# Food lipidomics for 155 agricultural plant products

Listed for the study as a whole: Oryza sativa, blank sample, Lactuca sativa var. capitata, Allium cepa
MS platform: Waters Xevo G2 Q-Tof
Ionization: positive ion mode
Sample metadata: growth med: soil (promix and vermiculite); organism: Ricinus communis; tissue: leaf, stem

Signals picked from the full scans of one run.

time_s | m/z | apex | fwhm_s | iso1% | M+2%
547 | 391.284 | 1.7e3 | 5 | 32 | -
547 | 714.518 | 4.7e2 | 6 | - | -
547 | 852.789 | 4.3e2 | 2 | - | -
547 | 733.672 | 4.2e2 | 2 | - | -
547 | 537.437 | 5.9e2 | 3 | - | -
547 | 139.122 | 4.9e2 | 5 | - | -
547 | 1011.949 | 4.3e2 | 4 | - | -
547 | 207.161 | 4.1e2 | 5 | - | -
547 | 690.616 | 4.0e2 | 2 | - | -
547 | 874.779 | 3.8e2 | 9 | - | -
547 | 916.839 | 3.0e2 | 2 | - | -
547 | 188.959 | 1.2e3 | 23 | - | -
547 | 890.817 | 5.8e2 | 5 | - | -
547 | 872.566 | 1.0e3 | 3 | - | -
547 | 427.378 | 8.9e2 | 3 | - | -
547 | 279.163 | 5.3e2 | 3 | - | -
547 | 766.648 | 4.5e2 | 5 | - | -
547 | 203.178 | 3.4e2 | 2 | - | -
548 | 170.125 | 1.1e3 | 3 | - | -
548 | 748.691 | 8.6e2 | 2 | - | -
548 | 691.494 | 4.9e2 | 3 | - | -
548 | 411.387 | 7.9e2 | 2 | - | -
548 | 945.855 | 6.3e2 | 2 | - | -
548 | 301.216 | 4.8e2 | 6 | - | -
548 | 943.862 | 3.9e2 | 2 | - | -
548 | 943.842 | 7.1e2 | 6 | - | -
548 | 111.091 | 6.9e2 | 4 | - | -
548 | 183.151 | 5.6e2 | 3 | - | -
548 | 1012.919 | 4.5e2 | 1 | - | -
548 | 1371.230 | 4.3e2 | 3 | - | -
548 | 796.758 | 3.1e2 | 2 | - | -
548 | 758.572 | 7.4e2 | 4 | - | -
548 | 1054.938 | 5.0e2 | 3 | - | -
548 | 692.527 | 4.0e2 | 2 | - | -
548 | 758.539 | 3.3e2 | 1 | - | -
548 | 1018.892 | 3.2e2 | 2 | - | -
549 | 169.134 | 1.0e3 | 10 | - | -
549 | 129.102 | 9.0e2 | 1 | - | -
549 | 191.179 | 6.1e2 | 3 | - | -
549 | 971.872 | 3.9e2 | 4 | - | -
549 | 391.272 | 1.1e3 | 2 | - | -
549 | 891.813 | 8.9e2 | 1 | - | -
549 | 931.841 | 7.3e2 | 2 | - | -
549 | 877.798 | 4.4e2 | 2 | - | -
549 | 824.754 | 4.4e2 | 1 | - | -
549 | 810.761 | 3.4e2 | 2 | - | -
549 | 170.129 | 1.3e3 | 4 | - | -
549 | 167.032 | 5.0e2 | 2 | - | -
549 | 203.175 | 3.5e2 | 2 | - | -
549 | 155.119 | 3.1e2 | 2 | - | -
549 | 1347.255 | 2.9e2 | 3 | - | -
550 | 830.776 | 9.3e2 | 2 | - | -
550 | 690.498 | 7.2e2 | 3 | - | -
550 | 1123.023 | 5.5e2 | 3 | - | -
550 | 301.211 | 4.5e2 | 3 | - | -
550 | 708.675 | 4.4e2 | 3 | - | -
550 | 171.148 | 4.1e2 | 2 | - | -
550 | 871.808 | 4.0e2 | 5 | - | -
550 | 1345.253 | 2.9e2 | 2 | - | -
550 | 740.731 | 4.6e2 | 5 | - | -
550 | 151.124 | 4.0e2 | 6 | - | -
550 | 714.519 | 4.0e2 | 5 | - | -
550 | 183.149 | 3.6e2 | 2 | - | -
550 | 873.581 | 3.6e2 | 4 | - | -
550 | 712.691 | 1.3e3 | 2 | - | -
550 | 756.560 | 2.8e2 | 2 | - | -
550 | 890.821 | 9.4e2 | 1 | - | -
550 | 748.685 | 7.3e2 | 2 | - | -
550 | 1010.914 | 6.9e2 | 3 | 60 | -
550 | 217.193 | 6.0e2 | 2 | - | -
550 | 739.726 | 5.6e2 | 2 | - | -
550 | 1033.861 | 5.0e2 | 2 | - | -
550 | 1346.276 | 4.8e2 | 2 | - | -
550 | 537.449 | 4.7e2 | 2 | - | -
550 | 893.549 | 4.2e2 | 1 | 79 | -
550 | 695.455 | 3.3e2 | 3 | - | -
551 | 682.637 | 1.2e3 | 2 | - | -
551 | 129.101 | 6.2e2 | 2 | - | -
551 | 931.855 | 5.2e2 | 2 | - | -
551 | 712.701 | 1.5e3 | 2 | - | -
551 | 869.820 | 4.2e2 | 4 | - | -
551 | 149.932 | 1.3e3 | 26 | - | -
551 | 966.835 | 9.8e2 | 2 | - | -
551 | 738.716 | 9.7e2 | 3 | - | -
551 | 1038.957 | 4.8e2 | 8 | - | -
551 | 876.778 | 4.2e2 | 3 | - | -
551 | 849.738 | 3.1e2 | 2 | - | -
551 | 685.599 | 3.0e2 | 3 | - | -
551 | 423.400 | 2.8e2 | 2 | - | -
551 | 207.158 | 6.7e2 | 6 | - | -
551 | 690.512 | 6.4e2 | 5 | - | -
551 | 856.806 | 5.6e2 | 5 | - | -
551 | 279.159 | 4.0e2 | 3 | - | -
551 | 338.340 | 3.5e2 | 2 | - | -
551 | 203.180 | 3.0e2 | 2 | - | -
552 | 722.669 | 1.1e3 | 3 | 46 | -
552 | 870.808 | 7.0e2 | 2 | - | -
552 | 128.109 | 3.8e2 | 1 | - | -
552 | 848.753 | 8.3e2 | 4 | - | -
552 | 873.562 | 5.8e2 | 2 | - | -
552 | 969.865 | 3.9e2 | 5 | - | -
552 | 1346.235 | 3.5e2 | 3 | - | -
552 | 902.805 | 8.8e2 | 4 | - | -
552 | 748.672 | 4.3e2 | 3 | - | -
552 | 1358.239 | 3.6e2 | 2 | - | -
553 | 384.368 | 1.9e3 | 4 | 15 | -
553 | 734.689 | 6.1e2 | 3 | - | -
553 | 848.740 | 5.8e2 | 7 | - | -
553 | 747.667 | 5.5e2 | 4 | - | -
553 | 1369.238 | 5.2e2 | 5 | - | -
553 | 831.771 | 5.2e2 | 2 | - | -
553 | 918.829 | 4.5e2 | 1 | - | -
553 | 1055.964 | 3.9e2 | 4 | - | -
553 | 217.196 | 3.7e2 | 2 | - | -
553 | 880.816 | 2.8e2 | 3 | - | -
553 | 747.604 | 1.3e3 | 6 | 62 | -
553 | 995.851 | 1.0e3 | 1 | - | -
553 | 890.812 | 9.8e2 | 4 | - | -
553 | 1010.928 | 5.8e2 | 2 | - | -
553 | 396.361 | 1.1e3 | 3 | - | -
553 | 537.435 | 6.0e2 | 4 | - | -
553 | 896.839 | 4.0e2 | 6 | - | -
553 | 749.692 | 2.9e2 | 3 | - | -
554 | 1035.880 | 1.3e3 | 6 | - | -
554 | 1355.231 | 6.4e2 | 4 | - | -
554 | 1081.711 | 3.3e2 | 3 | - | -
554 | 396.371 | 2.0e3 | 5 | 43 | -
554 | 677.615 | 6.8e2 | 3 | - | -
554 | 733.658 | 5.5e2 | 6 | - | -
554 | 689.617 | 5.3e2 | 4 | - | -
554 | 893.836 | 4.0e2 | 6 | - | -
554 | 1008.890 | 3.3e2 | 6 | - | -
554 | 139.148 | 3.2e2 | 3 | - | -
555 | 255.209 | 8.3e2 | 4 | - | -
555 | 708.651 | 5.5e2 | 5 | - | -
555 | 998.791 | 5.4e2 | 4 | - | -
555 | 749.633 | 4.7e2 | 3 | - | -
555 | 1368.215 | 4.1e2 | 4 | - | -
555 | 1006.869 | 3.0e2 | 5 | - | -
555 | 853.814 | 9.4e2 | 5 | - | -
555 | 716.522 | 6.5e2 | 6 | 31 | -
555 | 1083.708 | 5.4e2 | 6 | - | -
555 | 1356.226 | 3.9e2 | 6 | 134 | -
555 | 1036.875 | 3.9e2 | 7 | - | -
555 | 689.625 | 3.3e2 | 6 | - | -
556 | 995.847 | 1.3e3 | 3 | 31 | -
556 | 690.625 | 8.7e2 | 4 | - | -
556 | 183.146 | 5.5e2 | 11 | - | -
556 | 894.831 | 4.3e2 | 4 | - | -
556 | 748.690 | 4.1e2 | 3 | - | -
556 | 1381.248 | 3.6e2 | 3 | 95 | -
556 | 1367.210 | 6.7e2 | 4 | - | -
556 | 1020.865 | 6.1e2 | 6 | - | -
556 | 167.030 | 3.9e2 | 4 | - | -
556 | 919.875 | 3.3e2 | 2 | - | -
557 | 996.896 | 5.3e2 | 4 | - | -
557 | 734.668 | 1.0e3 | 5 | - | -
557 | 872.560 | 9.2e2 | 4 | - | -
557 | 392.275 | 4.1e2 | 2 | - | -
558 | 1033.873 | 1.9e3 | 10 | - | -
558 | 735.688 | 5.0e2 | 9 | - | -
558 | 796.740 | 4.6e2 | 3 | - | -
558 | 432.352 | 3.4e2 | 5 | - | -
558 | 829.705 | 6.4e2 | 7 | - | -
558 | 920.857 | 5.9e2 | 5 | 72 | -
558 | 919.827 | 4.7e2 | 5 | - | -
558 | 427.380 | 4.4e2 | 7 | - | -
558 | 881.809 | 3.7e2 | 4 | - | -
558 | 429.368 | 3.2e2 | 6 | - | -
558 | 149.024 | 9.8e2 | 16 | - | -
558 | 996.882 | 7.1e2 | 4 | - | -
558 | 431.353 | 6.7e2 | 6 | - | -
558 | 1292.392 | 5.6e2 | 2 | - | -
558 | 881.833 | 3.8e2 | 6 | - | -
558 | 279.159 | 3.5e2 | 12 | - | -
558 | 957.855 | 2.9e2 | 6 | - | -
559 | 830.717 | 1.1e3 | 4 | - | -
559 | 832.721 | 9.6e2 | 4 | - | -
559 | 677.628 | 8.2e2 | 9 | - | -
559 | 917.827 | 4.1e2 | 7 | - | -
559 | 758.568 | 3.9e2 | 5 | - | -
559 | 988.913 | 3.6e2 | 4 | - | -
559 | 679.610 | 3.2e2 | 4 | - | -
559 | 872.580 | 9.0e2 | 11 | 47 | -
559 | 1369.246 | 7.3e2 | 6 | 77 | -
559 | 536.420 | 6.6e2 | 7 | - | -
559 | 678.619 | 4.3e2 | 5 | - | -
560 | 1053.920 | 8.6e2 | 4 | - | -
560 | 392.287 | 4.6e2 | 6 | - | -
560 | 139.126 | 4.4e2 | 3 | - | -
560 | 128.105 | 3.0e2 | 11 | - | -
561 | 1397.290 | 8.5e2 | 6 | 75 | 22
561 | 998.919 | 3.2e2 | 10 | - | -
561 | 679.629 | 3.1e2 | 8 | - | -
562 | 722.671 | 1.4e3 | 7 | - | -
562 | 147.931 | 1.2e3 | 30 | - | -
562 | 188.958 | 9.9e2 | 22 | - | -
562 | 111.089 | 6.4e2 | 7 | - | -
562 | 916.835 | 6.1e2 | 7 | 71 | -
562 | 785.518 | 5.5e2 | 6 | - | -
562 | 243.213 | 3.4e2 | 10 | - | -
562 | 736.690 | 1.8e3 | 10 | - | -
562 | 735.675 | 1.6e3 | 10 | - | -
562 | 1359.273 | 8.3e2 | 5 | 92 | -
562 | 699.599 | 8.1e2 | 9 | - | -
562 | 203.183 | 6.5e2 | 5 | - | -
562 | 715.572 | 4.9e2 | 5 | - | -
562 | 783.536 | 4.4e2 | 10 | - | -
562 | 537.447 | 4.2e2 | 13 | - | -
562 | 782.562 | 3.3e2 | 6 | - | -
563 | 1376.214 | 7.4e2 | 7 | - | -
563 | 1345.234 | 5.4e2 | 7 | - | -
563 | 562.535 | 4.8e2 | 6 | - | -
563 | 766.673 | 4.0e2 | 7 | - | -
563 | 822.745 | 3.6e2 | 7 | - | -
563 | 1074.003 | 3.1e2 | 5 | - | -
563 | 682.650 | 3.0e2 | 4 | - | -
563 | 765.688 | 2.9e2 | 8 | - | -
564 | 1039.964 | 7.3e2 | 6 | - | -
564 | 823.748 | 5.0e2 | 5 | - | -
564 | 695.452 | 4.5e2 | 6 | - | -
564 | 545.491 | 4.0e2 | 5 | - | -
564 | 691.513 | 3.1e2 | 8 | - | -
564 | 156.140 | 2.8e2 | 8 | - | -
564 | 1038.903 | 2.8e2 | 9 | - | -
565 | 668.627 | 5.5e2 | 4 | - | -
565 | 1074.994 | 5.0e2 | 5 | - | -
565 | 946.842 | 4.9e2 | 7 | - | -
565 | 942.864 | 4.6e2 | 7 | - | -
566 | 990.942 | 7.8e2 | 6 | 97 | -
566 | 728.723 | 6.7e2 | 4 | - | -
566 | 716.516 | 5.7e2 | 5 | - | -
566 | 714.511 | 5.1e2 | 6 | - | -
566 | 785.532 | 3.6e2 | 5 | - | -
566 | 203.178 | 3.0e2 | 4 | - | -
567 | 190.957 | 1.0e3 | 22 | - | -
567 | 1345.259 | 8.9e2 | 6 | 88 | -
567 | 945.874 | 7.0e2 | 8 | 76 | -
567 | 392.293 | 6.0e2 | 4 | - | -
568 | 756.553 | 3.0e2 | 3 | - | -
568 | 708.678 | 5.3e2 | 9 | - | -
568 | 1080.983 | 3.3e2 | 6 | - | -
569 | 830.786 | 7.1e2 | 3 | - | -
569 | 932.862 | 6.9e2 | 8 | - | -
569 | 1079.972 | 3.0e2 | 3 | - | -
569 | 690.494 | 1.0e3 | 2 | - | -
569 | 1022.909 | 7.9e2 | 3 | - | -
569 | 1021.892 | 7.0e2 | 4 | - | -
569 | 831.793 | 6.6e2 | 2 | - | -
569 | 125.109 | 4.7e2 | 2 | - | -
569 | 759.571 | 3.8e2 | 2 | - | -
569 | 722.683 | 3.4e2 | 2 | - | -
569 | 128.109 | 3.2e2 | 2 | - | -
569 | 866.810 | 6.3e2 | 2 | 32 | 25
569 | 537.438 | 4.3e2 | 6 | - | -
569 | 692.521 | 4.2e2 | 11 | - | -
570 | 392.286 | 7.7e2 | 4 | - | -
570 | 907.815 | 6.3e2 | 1 | - | -
570 | 971.871 | 4.4e2 | 3 | - | -
570 | 735.689 | 4.4e2 | 2 | - | -
570 | 396.372 | 5.8e2 | 2 | - | -
570 | 1022.887 | 5.4e2 | 6 | - | -
570 | 111.093 | 5.2e2 | 5 | - | -
570 | 114.091 | 4.2e2 | 7 | - | -
570 | 682.645 | 3.5e2 | 2 | - | -
570 | 982.878 | 9.4e2 | 4 | 40 | -
570 | 766.650 | 4.1e2 | 2 | - | -
570 | 149.020 | 1.4e3 | 2 | - | -
570 | 536.435 | 1.1e3 | 13 | - | -
570 | 909.858 | 5.7e2 | 2 | - | -
570 | 990.927 | 4.4e2 | 1 | - | -
570 | 709.659 | 3.8e2 | 5 | - | -
570 | 1040.950 | 3.2e2 | 4 | - | -
571 | 931.857 | 1.4e3 | 2 | - | -
571 | 301.219 | 5.9e2 | 3 | - | -
571 | 714.493 | 4.9e2 | 3 | - | -
571 | 991.916 | 4.8e2 | 2 | - | -
571 | 871.807 | 4.4e2 | 2 | - | -
571 | 327.304 | 3.7e2 | 3 | - | -
571 | 796.734 | 2.9e2 | 2 | - | -
571 | 716.516 | 3.9e2 | 2 | - | -
571 | 736.681 | 3.8e2 | 2 | - | -
571 | 135.119 | 3.2e2 | 2 | - | -
571 | 856.816 | 3.1e2 | 2 | - | -
571 | 1038.957 | 9.6e2 | 12 | - | -
571 | 427.381 | 4.7e2 | 5 | - | -
571 | 708.677 | 4.5e2 | 1 | - | -
571 | 1009.884 | 3.7e2 | 2 | - | -
571 | 573.491 | 3.5e2 | 2 | - | -
571 | 909.634 | 9.2e2 | 2 | - | -
571 | 877.813 | 3.8e2 | 2 | - | -
571 | 767.678 | 3.4e2 | 2 | - | -
571 | 696.687 | 3.3e2 | 2 | - | -
572 | 860.793 | 1.7e3 | 2 | - | -
572 | 338.341 | 3.9e2 | 2 | - | -
572 | 873.573 | 3.6e2 | 6 | - | -
572 | 427.375 | 8.5e2 | 9 | - | -
572 | 910.840 | 7.1e2 | 3 | 26 | -
572 | 1039.964 | 5.6e2 | 3 | - | -
572 | 830.792 | 3.2e2 | 3 | - | -
572 | 889.817 | 3.2e2 | 3 | - | -
572 | 819.781 | 1.2e3 | 6 | - | -
572 | 969.868 | 1.2e3 | 3 | - | -
572 | 907.646 | 4.6e2 | 5 | 66 | -
572 | 859.798 | 1.7e3 | 3 | - | -
572 | 861.811 | 9.4e2 | 5 | - | -
572 | 695.659 | 9.2e2 | 3 | - | -
572 | 1039.953 | 5.2e2 | 3 | - | -
572 | 129.100 | 5.0e2 | 2 | - | -
573 | 860.821 | 1.5e3 | 2 | - | -
573 | 909.832 | 1.3e3 | 2 | - | -
573 | 203.181 | 4.0e2 | 2 | - | -
573 | 716.528 | 3.7e2 | 3 | - | -
573 | 251.187 | 3.3e2 | 3 | - | -
573 | 747.674 | 6.5e2 | 14 | - | -
573 | 866.809 | 5.9e2 | 1 | - | -
573 | 547.532 | 4.8e2 | 3 | - | -
573 | 149.931 | 9.3e2 | 11 | - | -
573 | 279.159 | 3.4e2 | 5 | - | -
574 | 968.865 | 2.0e3 | 5 | - | -
574 | 411.400 | 5.1e2 | 2 | - | -
574 | 1151.086 | 4.0e2 | 6 | - | -
574 | 712.488 | 3.7e2 | 3 | - | -
574 | 537.429 | 3.3e2 | 3 | - | -
574 | 756.555 | 2.8e2 | 2 | - | -
574 | 824.732 | 3.3e2 | 2 | - | -
574 | 905.848 | 3.3e2 | 2 | - | -
574 | 880.831 | 2.8e2 | 3 | - | -
574 | 910.656 | 6.8e2 | 2 | - | -
574 | 167.034 | 5.1e2 | 2 | - | -
574 | 970.871 | 4.7e2 | 5 | - | -
574 | 128.108 | 3.6e2 | 3 | - | -
574 | 338.338 | 3.4e2 | 2 | - | -
574 | 904.845 | 2.8e2 | 3 | - | -
574 | 198.156 | 3.8e2 | 2 | - | -
574 | 710.668 | 2.9e2 | 2 | - | -
574 | 796.730 | 2.8e2 | 2 | - | -
575 | 820.769 | 4.1e2 | 6 | - | -
575 | 411.389 | 4.5e2 | 3 | - | -
575 | 1282.095 | 3.4e2 | 2 | - | -
575 | 847.808 | 3.4e2 | 5 | - | -
575 | 149.020 | 5.7e2 | 1 | - | -
575 | 151.122 | 4.2e2 | 2 | - | -
575 | 969.907 | 4.2e2 | 2 | - | -
575 | 188.960 | 1.1e3 | 3 | - | -
575 | 859.804 | 8.4e2 | 2 | - | -
575 | 971.885 | 6.8e2 | 3 | 53 | -
575 | 957.847 | 6.3e2 | 2 | - | -
575 | 747.613 | 2.9e2 | 1 | - | -
576 | 690.511 | 7.5e2 | 7 | - | -
576 | 171.146 | 4.7e2 | 3 | - | -
576 | 125.109 | 4.3e2 | 5 | - | -
576 | 169.132 | 8.8e2 | 18 | - | -
576 | 386.401 | 5.0e2 | 1 | - | -
576 | 1079.982 | 2.8e2 | 7 | - | -
576 | 129.102 | 1.1e3 | 2 | - | -
576 | 908.829 | 7.0e2 | 2 | - | -
576 | 819.760 | 5.6e2 | 3 | - | -
576 | 748.618 | 5.4e2 | 2 | - | -
576 | 695.453 | 4.4e2 | 3 | - | -
576 | 301.224 | 4.3e2 | 5 | - | -
576 | 696.684 | 2.9e2 | 2 | - | -
576 | 880.814 | 5.2e2 | 3 | - | -
576 | 1281.117 | 4.6e2 | 5 | 86 | -
576 | 695.669 | 3.0e2 | 3 | - | -
577 | 957.868 | 1.3e3 | 6 | - | -
577 | 386.396 | 5.9e2 | 4 | - | -
577 | 892.530 | 3.1e2 | 3 | - | -
577 | 1282.141 | 7.1e2 | 4 | - | -
577 | 782.555 | 6.0e2 | 3 | - | -
577 | 139.126 | 4.5e2 | 2 | - | -
577 | 411.403 | 3.3e2 | 2 | - | -
577 | 137.108 | 2.8e2 | 3 | - | -
578 | 410.378 | 7.6e2 | 4 | - | -
578 | 710.685 | 2.9e2 | 1 | - | -
578 | 956.848 | 1.8e3 | 3 | - | -
578 | 410.385 | 1.1e3 | 4 | - | -
578 | 696.667 | 8.0e2 | 3 | - | -
578 | 397.378 | 4.8e2 | 5 | - | -
578 | 170.130 | 1.6e3 | 6 | - | -
578 | 857.803 | 9.9e2 | 1 | - | -
578 | 958.879 | 7.3e2 | 4 | - | -
578 | 1150.073 | 5.0e2 | 1 | - | -
578 | 1038.981 | 4.9e2 | 3 | 52 | -
578 | 876.813 | 4.2e2 | 2 | - | -
578 | 682.644 | 3.9e2 | 4 | - | -
578 | 873.569 | 3.8e2 | 2 | - | -
578 | 716.525 | 3.6e2 | 3 | - | -
578 | 930.840 | 1.5e3 | 2 | 59 | -
578 | 427.377 | 6.2e2 | 4 | - | -
578 | 697.660 | 4.0e2 | 4 | - | -
579 | 188.959 | 1.2e3 | 15 | - | -
579 | 688.501 | 3.4e2 | 4 | - | -
579 | 156.138 | 3.1e2 | 4 | - | -
579 | 688.696 | 2.8e2 | 5 | - | -
579 | 171.150 | 9.2e2 | 2 | - | -
579 | 397.387 | 7.3e2 | 6 | - | -
579 | 1048.923 | 3.0e2 | 2 | - | -
579 | 142.121 | 3.0e2 | 8 | - | -
579 | 820.769 | 5.0e2 | 2 | - | -
